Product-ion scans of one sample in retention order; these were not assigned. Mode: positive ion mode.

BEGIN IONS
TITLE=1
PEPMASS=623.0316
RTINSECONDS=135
623.0332 999
540.0082 837
393.9709 424
477.9900 400
455.9867 396
END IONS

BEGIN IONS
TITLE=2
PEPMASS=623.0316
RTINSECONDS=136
540.0067 999
623.0327 982
558.0163 340
477.9910 325
END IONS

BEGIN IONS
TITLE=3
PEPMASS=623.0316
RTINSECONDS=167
623.0339 999
540.0055 719
477.9887 573
558.0177 313
475.9913 289
455.9884 288
393.9716 283
END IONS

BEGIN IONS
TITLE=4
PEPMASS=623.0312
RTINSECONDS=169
623.0324 999
540.0071 784
393.9704 367
477.9923 336
475.9943 306
END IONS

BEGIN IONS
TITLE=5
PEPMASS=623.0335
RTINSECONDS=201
623.0309 999
540.0070 816
477.9885 348
475.9936 289
393.9710 287
END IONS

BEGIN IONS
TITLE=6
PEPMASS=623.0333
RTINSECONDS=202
623.0307 999
540.0061 910
477.9896 450
475.9920 371
393.9707 368
558.0152 343
END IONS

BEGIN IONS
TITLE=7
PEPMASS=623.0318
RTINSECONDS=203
623.0317 999
540.0076 786
477.9889 395
393.9695 356
END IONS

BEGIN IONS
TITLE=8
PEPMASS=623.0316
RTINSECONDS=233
623.0317 999
540.0057 851
558.0157 505
393.9681 436
477.9872 409
END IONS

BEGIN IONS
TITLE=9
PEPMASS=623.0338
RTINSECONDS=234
623.0316 999
540.0054 705
477.9885 368
558.0163 290
393.9688 277
455.9870 272
END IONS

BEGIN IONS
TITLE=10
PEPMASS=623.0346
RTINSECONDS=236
623.0319 999
540.0058 813
477.9912 537
558.0177 367
393.9718 328
END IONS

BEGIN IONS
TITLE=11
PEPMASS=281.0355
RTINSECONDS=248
110.0710 999
281.0351 764
109.0632 189
97.0632 152
98.0704 105
96.0553 93
153.0765 88
111.0740 48
END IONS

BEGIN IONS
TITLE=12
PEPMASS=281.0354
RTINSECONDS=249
110.0710 999
281.0355 773
109.0631 163
97.0630 148
153.0768 91
98.0705 83
96.0553 82
111.0741 60
END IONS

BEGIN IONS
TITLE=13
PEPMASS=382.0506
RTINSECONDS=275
110.0712 999
382.0502 315
111.0734 45
END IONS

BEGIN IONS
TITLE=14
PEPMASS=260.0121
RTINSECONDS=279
110.0712 999
260.0121 351
95.0600 150
124.0869 111
96.0556 95
109.0635 77
98.0715 71
111.0741 68
153.0768 63
97.0630 56
167.0922 55
127.0978 43
END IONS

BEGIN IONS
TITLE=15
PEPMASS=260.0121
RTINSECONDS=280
110.0711 999
260.0120 329
95.0604 211
124.0869 169
96.0555 98
109.0638 82
98.0710 81
97.0637 59
167.0931 57
111.0742 52
153.0771 48
127.0976 44
END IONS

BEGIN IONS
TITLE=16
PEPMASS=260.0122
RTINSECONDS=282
110.0711 999
260.0120 371
95.0602 134
124.0867 104
109.0633 92
98.0711 85
96.0560 72
111.0739 55
153.0771 52
97.0634 49
127.0975 49
END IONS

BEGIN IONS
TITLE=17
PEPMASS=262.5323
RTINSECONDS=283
110.0711 999
261.0114 281
260.0118 173
98.0712 103
109.0633 87
111.0744 74
153.0771 55
95.0608 51
260.0673 50
96.0553 49
124.0866 48
127.0977 45
END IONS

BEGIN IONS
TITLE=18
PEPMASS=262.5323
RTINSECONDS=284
110.0712 999
261.0108 294
260.0124 170
109.0634 83
111.0737 80
98.0714 80
96.0554 59
97.0633 48
127.0967 45
END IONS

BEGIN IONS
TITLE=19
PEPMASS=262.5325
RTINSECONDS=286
110.0711 999
261.0112 300
260.0119 170
109.0636 99
98.0710 92
111.0737 86
127.0975 59
97.0631 54
96.0555 51
153.0770 41
END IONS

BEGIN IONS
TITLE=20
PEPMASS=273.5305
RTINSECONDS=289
95.0603 999
110.0708 869
112.0869 305
82.0523 264
109.0631 231
138.0653 189
96.0558 160
94.0533 120
98.0709 111
97.0634 100
163.0726 98
END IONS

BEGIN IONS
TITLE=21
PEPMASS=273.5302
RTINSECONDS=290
110.0711 999
95.0604 877
109.0633 277
112.0868 226
82.0526 206
96.0564 179
94.0524 159
98.0715 148
138.0658 137
97.0632 128
163.0723 102
165.0871 102
195.0989 88
127.0979 74
END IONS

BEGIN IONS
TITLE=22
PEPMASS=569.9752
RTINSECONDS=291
569.9742 999
162.0912 151
316.1660 140
272.9774 106
154.0732 52
END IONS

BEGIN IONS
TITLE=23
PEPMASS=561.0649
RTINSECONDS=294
561.0645 999
559.0663 457
390.9841 301
86.0965 198
388.9859 147
392.9822 123
124.0866 115
110.0711 88
109.0636 71
391.9868 49
406.9790 47
404.9824 27
389.9909 26
408.9779 22
393.9864 20
END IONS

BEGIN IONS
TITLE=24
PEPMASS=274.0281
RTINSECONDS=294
110.0712 999
274.0282 780
109.0635 261
98.0709 135
96.0561 127
97.0632 112
127.0976 104
86.0965 80
111.0744 69
95.0607 41
END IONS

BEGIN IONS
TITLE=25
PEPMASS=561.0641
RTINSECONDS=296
561.0640 999
559.0665 481
390.9839 288
86.0965 187
388.9857 161
392.9820 133
124.0865 119
110.0712 78
109.0634 77
406.9795 49
391.9869 46
404.9804 28
408.9771 25
389.9899 22
100.1118 19
END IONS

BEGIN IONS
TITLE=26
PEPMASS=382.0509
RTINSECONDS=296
110.0711 999
382.0509 461
111.0740 41
END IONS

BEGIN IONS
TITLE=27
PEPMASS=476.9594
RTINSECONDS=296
95.0602 999
476.9588 572
138.0661 569
112.0867 393
474.9608 220
294.8779 193
165.0770 135
292.8809 82
96.0639 74
296.8771 69
458.9478 43
END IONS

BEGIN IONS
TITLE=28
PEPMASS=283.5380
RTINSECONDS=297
110.0710 999
282.0344 616
281.0353 554
109.0632 177
98.0709 105
96.0555 102
97.0631 101
111.0741 77
127.0975 57
END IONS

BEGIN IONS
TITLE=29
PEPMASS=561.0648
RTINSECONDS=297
561.0637 999
559.0659 487
390.9838 325
86.0964 220
388.9861 163
392.9822 143
124.0867 124
110.0712 89
109.0633 80
391.9871 53
406.9778 52
404.9814 35
389.9884 27
408.9758 25
393.9856 23
153.0762 23
END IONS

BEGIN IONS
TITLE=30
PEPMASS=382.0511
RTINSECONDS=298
110.0711 999
382.0506 445
111.0738 46
END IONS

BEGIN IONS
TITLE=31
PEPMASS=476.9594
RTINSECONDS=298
95.0604 999
138.0661 494
476.9590 485
112.0869 366
474.9604 205
294.8783 166
165.0766 130
292.8805 86
96.0635 59
296.8766 55
458.9485 47
END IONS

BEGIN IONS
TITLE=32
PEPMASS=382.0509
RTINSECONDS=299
110.0712 999
382.0507 366
111.0742 51
END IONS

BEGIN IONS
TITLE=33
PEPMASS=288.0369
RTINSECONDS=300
110.0713 999
124.0503 842
124.0866 487
97.0638 206
96.0556 175
167.0919 158
95.0607 156
98.0710 155
122.0713 133
141.1139 130
127.0975 111
138.0656 105
112.0871 94
END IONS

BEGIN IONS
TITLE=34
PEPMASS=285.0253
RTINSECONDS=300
110.0710 999
283.0373 270
111.0740 264
98.0711 222
127.0978 158
109.0636 151
124.0500 150
97.0631 118
96.0557 92
124.0864 83
282.0351 70
136.0744 51
135.0665 45
122.0711 42
END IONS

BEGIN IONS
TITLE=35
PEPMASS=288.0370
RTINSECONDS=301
110.0713 999
124.0502 784
124.0872 541
96.0559 228
122.0713 216
97.0635 192
167.0923 189
141.1136 177
95.0606 151
98.0714 143
127.0979 125
273.0204 107
138.0665 92
112.0864 83
END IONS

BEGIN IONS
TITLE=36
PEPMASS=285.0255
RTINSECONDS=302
110.0710 999
98.0713 288
283.0376 235
111.0742 213
124.0506 203
124.0867 189
127.0977 184
96.0558 135
97.0633 129
109.0633 123
135.0669 88
282.0351 86
122.0708 84
141.1127 74
136.0743 68
167.0928 62
285.0259 49
271.0134 45
153.0766 40
END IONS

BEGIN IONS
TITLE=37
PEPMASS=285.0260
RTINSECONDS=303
110.0709 999
124.0867 281
98.0714 263
127.0977 249
124.0505 208
97.0632 172
111.0743 158
96.0557 149
283.0364 145
109.0637 142
122.0713 120
136.0738 98
167.0914 96
141.1131 91
135.0667 79
282.0341 56
146.0842 49
272.0167 46
285.0258 42
153.0772 41
271.0105 41
END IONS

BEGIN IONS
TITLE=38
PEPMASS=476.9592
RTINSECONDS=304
95.0602 999
138.0659 471
476.9585 411
112.0867 302
474.9604 175
294.8784 164
165.0765 101
292.8805 77
296.8766 73
96.0635 52
END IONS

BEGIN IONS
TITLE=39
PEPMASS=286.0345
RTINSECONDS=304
110.0711 999
124.0502 615
124.0867 511
98.0712 416
127.0976 324
97.0634 247
122.0709 187
141.1130 186
96.0555 184
136.0739 150
167.0923 121
135.0669 120
95.0606 105
271.0133 74
137.0818 72
284.2694 69
138.0664 58
284.0272 56
111.0750 53
109.0632 51
112.0875 43
272.0183 41
END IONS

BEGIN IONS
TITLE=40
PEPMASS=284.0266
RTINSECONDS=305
282.0346 999
110.0710 974
98.0712 242
109.0632 160
127.0976 160
111.0744 104
97.0633 95
96.0556 85
136.0737 53
135.0663 47
END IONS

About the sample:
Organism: Pseudoceratina (sponge)
Preparation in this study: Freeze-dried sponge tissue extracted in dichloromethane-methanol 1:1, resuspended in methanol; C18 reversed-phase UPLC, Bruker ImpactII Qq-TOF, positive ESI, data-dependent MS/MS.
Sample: method: C18 reversed phase, positive ESI, Bruker ImpactII Qq-TOF; extract: dichloromethane-methanol (1:1); setting: Solomon Islands; material: frozen sponge tissue
Project: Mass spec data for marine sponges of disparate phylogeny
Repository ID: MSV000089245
